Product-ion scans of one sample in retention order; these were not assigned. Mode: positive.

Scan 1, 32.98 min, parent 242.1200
105.080 2.2
108.982 2.9
117.149 4.2
123.014 2.4
127.142 4.7
141.983 2.3
156.901 3.2
169.045 2.1
170.046 4.9
178.980 2.1
181.891 100.0
182.997 10.7
184.109 10.0
196.093 10.2
198.988 2.1
199.975 20.6
201.009 2.5
206.059 4.8
214.080 5.1
224.232 30.6
225.163 17.6

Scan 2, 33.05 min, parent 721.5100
373.130 19.4
442.339 18.2
443.220 29.6
469.202 18.7
585.473 33.2
586.135 29.2
591.387 19.8
595.230 100.0
597.513 36.6
607.267 33.7
635.742 31.1
636.406 78.1
660.704 32.8
661.530 97.1
662.507 17.8
663.455 45.1
664.470 18.9
689.442 17.3
694.337 24.6
702.793 45.7
703.611 89.9
704.510 67.1

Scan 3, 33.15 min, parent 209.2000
100.058 2.6
139.042 11.0
148.945 100.0
153.106 2.7
166.984 51.9
182.111 12.9
190.969 95.6

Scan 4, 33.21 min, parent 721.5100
107.967 32.6
153.994 31.5
184.073 43.3
195.100 33.2
231.035 24.8
239.891 26.4
275.333 27.6
284.053 28.1
301.137 35.3
314.160 28.7
357.145 55.1
371.161 53.3
372.168 52.8
433.071 30.4
469.202 50.1
501.932 28.4
545.108 31.0
595.334 100.0
633.463 28.7
657.349 25.6
661.415 31.3
685.177 24.2

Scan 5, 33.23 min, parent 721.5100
463.370 10.1
477.451 7.7
585.451 22.3
591.585 10.5
595.375 40.0
597.493 8.9
607.303 8.2
633.409 7.9
636.421 26.4
637.234 11.7
643.522 7.8
647.694 8.7
660.556 12.6
661.533 40.9
662.562 8.1
663.576 22.8
675.531 7.4
685.461 9.0
702.597 14.8
703.569 52.1
704.645 16.9
721.518 100.0

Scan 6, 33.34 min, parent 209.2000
100.125 2.4
139.018 15.4
148.931 100.0
166.194 4.0
166.968 51.6
167.998 2.1
181.129 2.0
182.118 16.0
190.943 93.9

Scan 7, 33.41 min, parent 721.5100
371.223 12.5
373.134 13.7
464.208 12.6
578.465 13.5
585.140 30.7
586.053 16.3
589.403 15.9
595.262 43.0
597.563 26.3
634.471 18.7
636.283 58.6
660.801 18.1
661.501 72.5
663.317 34.7
675.444 24.0
685.591 14.9
686.555 16.9
691.506 18.7
693.221 14.0
702.582 37.6
703.552 100.0
704.376 49.8

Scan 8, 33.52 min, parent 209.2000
100.128 2.3
139.054 12.7
148.955 100.0
149.822 2.7
163.158 2.3
166.934 51.8
182.133 14.8
190.995 98.4

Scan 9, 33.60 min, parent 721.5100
373.130 6.6
461.385 5.0
533.362 8.3
549.006 5.0
563.346 6.4
573.491 4.8
574.398 5.5
585.213 13.5
586.121 7.3
595.373 44.1
633.379 6.0
636.186 20.6
637.224 8.1
658.343 5.1
661.513 22.1
663.185 18.4
677.459 6.1
686.022 8.5
702.798 13.4
703.588 39.8
704.350 13.9
721.512 100.0

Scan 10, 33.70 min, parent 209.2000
100.088 2.5
139.016 9.8
148.975 100.0
153.102 2.3
166.978 54.3
182.169 10.6
190.963 93.8

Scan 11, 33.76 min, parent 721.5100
107.967 63.6
121.946 44.6
137.057 40.9
184.099 40.5
195.098 50.9
197.082 44.0
231.976 39.8
291.760 38.8
308.015 37.3
357.146 100.0
371.161 95.0
372.167 58.3
373.128 37.3
417.915 48.3
448.364 50.0
465.537 37.5
469.198 71.3
543.502 37.1
554.329 44.4
595.333 92.8
647.276 37.2
674.001 40.5

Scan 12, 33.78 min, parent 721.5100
387.185 13.1
415.097 12.4
469.041 15.3
517.169 13.6
533.396 15.4
563.267 13.4
585.012 16.9
586.129 12.2
595.424 50.1
605.215 11.1
633.445 22.4
636.327 29.9
637.197 20.0
640.255 13.5
660.772 11.7
661.498 60.0
662.579 12.9
663.382 12.0
702.610 22.7
703.826 100.0
705.783 13.3
711.884 21.4

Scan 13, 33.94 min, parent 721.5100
92.992 22.7
110.068 19.4
128.023 23.2
150.870 20.4
177.920 19.6
184.074 23.9
207.122 21.4
328.154 19.1
342.019 22.0
357.142 25.0
371.162 65.5
372.164 31.2
373.164 24.8
469.200 34.0
526.125 23.7
567.256 21.7
595.337 100.0
617.597 22.5
661.432 34.5
676.650 22.8
710.710 27.5

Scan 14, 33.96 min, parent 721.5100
283.041 16.3
373.126 37.7
387.186 20.7
531.416 19.4
585.087 18.3
586.155 15.7
591.339 19.5
595.292 81.3
597.233 42.2
603.596 21.5
633.452 16.9
636.374 45.5
639.162 21.4
647.497 15.9
661.375 100.0
662.335 19.6
663.314 40.7
685.607 24.9
686.728 20.1
702.659 28.8
703.523 98.5
704.473 57.9

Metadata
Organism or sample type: Homo sapiens
MS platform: LTQ Velos ETD
Clinical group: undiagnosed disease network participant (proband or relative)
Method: LC-MS/MS lipidomics, positive mode
Material: blood plasma
Project: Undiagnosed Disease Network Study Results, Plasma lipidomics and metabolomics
